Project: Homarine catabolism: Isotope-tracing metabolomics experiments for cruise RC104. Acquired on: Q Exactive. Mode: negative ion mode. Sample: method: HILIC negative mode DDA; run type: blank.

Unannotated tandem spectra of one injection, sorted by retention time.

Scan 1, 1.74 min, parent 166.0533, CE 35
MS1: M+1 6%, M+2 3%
m/e  I
79.9561  49
80.9639  4
150.0073  1
166.0534  100

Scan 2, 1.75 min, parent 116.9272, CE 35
m/e  I
73.0283  1
90.0084  2
99.9245  22
116.9273  100

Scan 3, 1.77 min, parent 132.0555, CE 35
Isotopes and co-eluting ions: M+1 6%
m/e  I
64.0182  5
65.0133  16
67.0289  67
71.9136  5
71.9809  4
77.0133  12
81.0446  13
90.8810  5
91.0289  100
93.0001  12
105.0447  23
121.0748  5
132.0556  79

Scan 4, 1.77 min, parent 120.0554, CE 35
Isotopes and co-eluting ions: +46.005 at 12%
m/e  I
61.9871  3
65.0133  3
75.0281  2
79.0290  4
82.1146  2
120.0555  100

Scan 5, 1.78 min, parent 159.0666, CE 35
m/e  I
61.9871  7
65.0133  30
74.9896  19
75.0039  45
78.9176  100
90.0086  6
91.0290  6
92.9969  8
93.0000  65
93.0526  11
95.0101  67
99.0038  23
106.0399  26
113.0031  25
113.0960  34
115.0167  6
115.0752  6
118.0401  14
118.9408  36
118.9939  11
119.0100  31
119.0480  6
132.0556  39
133.0096  92
136.9516  8
139.0002  36
139.0171  13
159.0669  48

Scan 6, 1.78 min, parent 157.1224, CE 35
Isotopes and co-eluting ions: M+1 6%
m/e  I
65.0133  3
74.9927  1
78.9722  1
79.9561  1
79.9799  2
81.9759  1
89.0134  2
90.9701  8
91.0291  1
92.0493  9
92.9971  1
93.0527  21
93.9594  1
95.9750  1
113.0198  2
113.0596  1
113.0961  1
115.0290  2
116.0244  1
116.9276  1
130.0400  9
131.0353  1
134.9725  1
135.9676  1
157.1225  100

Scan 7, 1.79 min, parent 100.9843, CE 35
m/e  I
56.9945  100
58.0285  21
60.9919  45
74.9925  58
84.9499  31

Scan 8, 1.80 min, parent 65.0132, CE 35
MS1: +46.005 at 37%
m/e  I
63.9613  1
64.0055  3
64.8927  1
64.9691  1
65.0133  100

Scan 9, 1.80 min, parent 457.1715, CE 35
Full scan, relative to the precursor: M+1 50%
m/e  I
52.0564  16
59.0126  21
66.0225  13
66.0441  12
129.0184  15
188.9390  27
191.1074  19
206.9495  16
217.0872  23
222.8352  18
294.9040  25
312.0745  15
337.1293  37
343.9525  13
381.1198  20
400.8676  100
413.1806  15
416.8410  42
457.1718  85

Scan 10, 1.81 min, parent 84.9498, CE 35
m/e  I
68.9550  5
84.9499  100

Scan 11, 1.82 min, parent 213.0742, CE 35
m/e  I
63.9612  10
64.9690  21
65.9684  1
66.9648  1
92.0493  3
93.0526  3
134.0268  1
136.0428  2
137.0462  1
141.0005  3
142.0041  4
146.0965  1
147.0998  7
148.1122  1
149.1155  11
156.0116  2
157.0152  2
213.0779  100

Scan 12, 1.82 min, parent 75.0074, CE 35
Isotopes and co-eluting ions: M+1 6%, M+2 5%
m/e  I
58.5853  5
59.9660  23
61.6761  4
64.3966  4
69.0907  5
73.3831  4
75.0075  100

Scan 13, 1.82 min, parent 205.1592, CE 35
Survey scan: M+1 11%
m/e  I
56.9946  8
59.9840  1
72.9685  1
79.9561  1
161.0235  2
161.0600  2
166.0535  3
205.1592  100

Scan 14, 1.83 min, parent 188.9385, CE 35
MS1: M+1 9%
m/e  I
56.9946  88
59.9840  13
82.9529  18
85.0082  4
105.0145  7
106.0399  4
147.0665  5
162.9590  6
188.9386  100

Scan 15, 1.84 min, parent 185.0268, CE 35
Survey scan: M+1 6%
m/e  I
65.0132  1
79.9561  8
80.9639  2
93.0132  1
97.0646  1
108.0203  1
113.0197  4
121.0647  5
123.0805  1
141.0913  2
144.0560  1
157.0098  1
170.0035  5
185.0271  100

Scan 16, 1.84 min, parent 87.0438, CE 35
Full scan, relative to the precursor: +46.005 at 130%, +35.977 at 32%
m/e  I
56.9780  3
66.0636  4
71.9112  3
75.0955  4
87.0439  100

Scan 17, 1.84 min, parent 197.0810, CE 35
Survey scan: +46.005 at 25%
m/e  I
69.9550  3
74.9924  6
79.9176  3
109.0283  3
109.0646  3
114.9350  3
125.0396  7
125.0962  4
127.0131  3
127.0390  3
128.8894  3
135.0806  3
153.0345  6
153.0911  100
156.0557  3
197.0814  73

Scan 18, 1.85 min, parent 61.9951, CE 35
m/e  I
61.9871  100
61.9951  28

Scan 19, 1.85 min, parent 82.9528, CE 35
m/e  I
66.9580  6
82.9529  100

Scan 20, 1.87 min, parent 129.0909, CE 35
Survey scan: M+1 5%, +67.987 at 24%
m/e  I
102.9106  1
109.0085  2
129.0910  100

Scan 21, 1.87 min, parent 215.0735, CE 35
m/e  I
59.0126  1
64.9690  1
65.9570  11
66.9648  23
85.0283  1
92.0492  3
93.0335  1
93.0527  4
105.0544  1
113.0233  1
131.0303  1
138.0386  3
139.0361  1
139.0420  2
142.9964  3
143.9997  6
144.0080  5
144.9108  1
147.0998  8
149.1155  11
158.0071  2
159.0109  3
171.0193  1
172.0029  1
199.9870  1
215.0735  100

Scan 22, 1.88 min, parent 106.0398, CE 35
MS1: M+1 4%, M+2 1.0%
m/e  I
59.9953  1
64.0180  11
65.0133  14
79.0288  1
106.0398  100

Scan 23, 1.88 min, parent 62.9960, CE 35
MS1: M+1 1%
m/e  I
62.9961  100

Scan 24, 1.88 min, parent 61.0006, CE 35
m/e  I
60.9918  100

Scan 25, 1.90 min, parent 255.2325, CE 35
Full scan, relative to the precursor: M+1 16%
m/e  I
255.0339  1
255.0868  1
255.2328  100

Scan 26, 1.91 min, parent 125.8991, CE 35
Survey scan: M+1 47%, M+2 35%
m/e  I
54.1876  2
75.1888  3
116.8307  2
125.8987  100

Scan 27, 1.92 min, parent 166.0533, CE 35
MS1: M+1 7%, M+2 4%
m/e  I
79.9561  47
80.9639  4
166.0534  100

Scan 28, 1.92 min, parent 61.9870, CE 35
m/e  I
60.9919  1
61.9871  100
61.9952  29

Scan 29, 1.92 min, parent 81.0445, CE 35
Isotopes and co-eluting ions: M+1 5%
m/e  I
64.0180  6
65.0133  19
81.0446  100

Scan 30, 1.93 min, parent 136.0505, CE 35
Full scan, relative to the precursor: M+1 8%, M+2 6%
m/e  I
63.9611  39
65.9973  38
67.0290  22
106.0398  36
118.0398  46
136.0507  100

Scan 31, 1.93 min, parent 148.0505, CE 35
m/e  I
65.0132  48
77.9193  25
92.0492  80
106.0398  50
146.0963  81
148.0505  100

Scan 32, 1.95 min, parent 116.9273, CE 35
m/e  I
73.0282  1
90.0086  1
99.9246  21
116.9274  100

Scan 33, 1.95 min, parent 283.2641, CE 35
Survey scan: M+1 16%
m/e  I
283.2641  100

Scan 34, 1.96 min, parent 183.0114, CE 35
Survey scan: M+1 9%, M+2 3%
m/e  I
76.9902  1
79.9561  4
80.9639  34
119.0491  10
139.0186  1
156.0557  1
183.0113  100

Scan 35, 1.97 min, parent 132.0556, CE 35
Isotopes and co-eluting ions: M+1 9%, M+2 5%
m/e  I
50.0025  4
53.9964  3
64.0180  5
65.0133  14
67.0289  73
77.0133  10
81.0445  23
90.0168  5
91.0289  100
93.0003  6
105.0445  32
132.0556  89

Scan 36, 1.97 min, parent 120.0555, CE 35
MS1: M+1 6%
m/e  I
54.9639  2
61.9871  3
65.0132  2
79.0289  3
79.9561  3
87.9939  2
106.0400  2
120.0556  100

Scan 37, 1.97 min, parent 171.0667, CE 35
m/e  I
59.0127  17
65.0133  32
89.0133  19
96.9589  29
105.0447  26
109.0648  6
127.0755  20
127.1118  25
129.0449  6
130.0401  17
144.0558  32
152.9991  6
171.0668  100

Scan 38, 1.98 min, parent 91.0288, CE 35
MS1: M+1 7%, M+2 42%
m/e  I
50.0024  23
56.8944  1
59.9660  3
64.0054  1
64.0180  5
65.0132  3
74.9895  18
75.9609  3
91.0289  100

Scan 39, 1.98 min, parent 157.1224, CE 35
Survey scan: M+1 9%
m/e  I
65.0133  6
66.0086  1
71.0488  1
74.9926  4
78.9721  5
79.9799  5
80.9678  1
81.9757  2
89.0133  2
90.9701  20
91.0290  2
92.0493  20
92.9969  2
93.0134  2
93.0527  48
93.9592  1
113.0197  10
113.0596  2
113.0962  2
115.0289  5
116.0242  1
116.9276  2
129.0151  1
130.0399  19
135.9677  1
157.1225  100

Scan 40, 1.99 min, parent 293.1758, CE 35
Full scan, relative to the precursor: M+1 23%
m/e  I
71.0126  7
79.9562  4
96.9589  5
146.9650  3
192.1153  4
193.1592  3
205.1224  2
220.1464  40
221.1542  100
222.8065  2
222.8169  2
236.1051  75
293.1776  25

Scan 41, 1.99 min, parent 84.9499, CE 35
m/e  I
68.9551  5
84.9500  100

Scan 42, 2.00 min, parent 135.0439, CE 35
m/e  I
65.0021  17
65.0133  21
105.0212  12
107.0490  28
110.8566  11
135.0442  100

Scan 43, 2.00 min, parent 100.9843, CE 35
m/e  I
56.9946  100
58.0285  22
58.0445  14
60.9918  49
74.9926  21
84.9498  17
94.8695  16

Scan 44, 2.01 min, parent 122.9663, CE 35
m/e  I
52.9436  6
56.9945  36
58.0286  16
59.9841  15
60.9920  7
64.0180  11
65.0132  13
81.0445  100
82.0286  27
82.9531  6
96.0442  12

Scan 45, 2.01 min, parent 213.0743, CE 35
m/e  I
63.9612  9
64.9690  22
65.9684  1
66.9648  1
92.0493  3
93.0334  1
93.0527  3
136.0428  3
137.0462  2
141.0005  4
142.0041  4
146.0966  1
147.0998  7
148.1122  1
149.1155  12
156.0114  2
157.0152  2
213.0780  100

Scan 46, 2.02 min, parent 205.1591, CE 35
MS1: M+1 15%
m/e  I
56.9946  7
59.9840  1
161.0235  3
161.0596  2
166.0535  3
189.1275  1
205.1591  100

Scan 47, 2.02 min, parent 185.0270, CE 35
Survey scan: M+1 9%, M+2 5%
m/e  I
65.0132  1
79.9561  10
80.9640  3
82.9598  1
113.0197  2
121.0648  7
141.0910  1
157.0097  1
170.0035  2
185.0271  100

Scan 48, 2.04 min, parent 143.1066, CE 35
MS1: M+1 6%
m/e  I
53.9032  2
76.9902  3
77.8878  2
99.9247  9
116.9012  2
143.1067  100

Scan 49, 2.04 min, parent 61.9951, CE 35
m/e  I
60.9919  1
61.9871  100
61.9952  30

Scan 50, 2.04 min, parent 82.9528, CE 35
m/e  I
66.9580  6
82.9529  100

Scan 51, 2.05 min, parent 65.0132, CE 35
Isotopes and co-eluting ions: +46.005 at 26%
m/e  I
64.0055  3
64.9690  1
65.0133  100
